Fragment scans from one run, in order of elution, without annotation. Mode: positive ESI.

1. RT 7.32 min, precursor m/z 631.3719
151.073:25
152.077:7
163.000:6
191.109:4
199.021:38
455.295:9
455.345:100
456.344:42
457.353:9
631.366:16

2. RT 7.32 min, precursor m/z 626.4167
141.018:7
151.074:100
152.076:16
175.072:13
191.105:32
205.120:5
217.086:7
291.083:12
480.356:8
623.025:11

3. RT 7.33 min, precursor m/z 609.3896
113.022:7
141.016:9
151.074:100
175.076:19
191.104:33
205.125:8
217.084:8
247.104:7
282.276:8
480.337:7

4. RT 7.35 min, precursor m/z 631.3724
151.071:7
152.074:7
187.142:5
191.102:4
199.015:15
280.221:7
455.275:7
455.342:100
456.345:37
631.376:13

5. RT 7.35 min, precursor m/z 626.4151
151.072:100
152.076:6
175.072:20
191.103:27
205.116:15
282.273:8
291.084:12
415.349:10
480.340:7
623.027:12

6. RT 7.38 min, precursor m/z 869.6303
104.106:36
105.109:4
487.267:27
488.272:4
524.367:2
546.343:100
547.351:25
548.344:5

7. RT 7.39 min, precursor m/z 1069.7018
104.107:22
487.280:7
524.368:11
525.369:3
538.379:3
546.351:100
547.356:24
548.353:7
550.384:4
1069.714:21

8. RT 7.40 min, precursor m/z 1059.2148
524.273:6
524.370:100
525.367:22
526.368:17
546.348:34
547.352:6
1047.740:43
1048.741:38
1049.759:13

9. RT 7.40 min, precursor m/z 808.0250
104.108:31
184.074:23
185.062:8
487.288:8
524.365:9
546.353:100
547.349:19
547.370:18
548.347:7
615.378:6

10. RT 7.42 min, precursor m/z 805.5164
104.107:56
149.093:5
184.071:17
213.112:6
277.109:5
308.293:6
524.355:9
546.346:100
547.344:24
548.344:7

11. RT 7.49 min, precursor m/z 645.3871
135.113:3
165.088:20
199.020:16
346.267:4
468.349:3
469.359:100
470.359:26
471.363:6
627.367:3
645.384:12

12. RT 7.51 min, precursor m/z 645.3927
165.086:13
166.091:6
181.009:3
199.016:14
206.126:3
469.360:100
470.362:37
471.373:10
627.386:4
645.391:13

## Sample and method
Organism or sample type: Mus musculus
Mass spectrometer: maXis
Background: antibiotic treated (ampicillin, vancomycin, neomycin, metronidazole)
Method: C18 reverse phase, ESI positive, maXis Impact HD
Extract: methanol-water (7:3)
Material: ileum
Health: healthy
Treatment: vehicle gavage
Project: Antibiotic Mice All Tissue
Tags: Antibiotics, Bile Acids, Mice tissue
MassIVE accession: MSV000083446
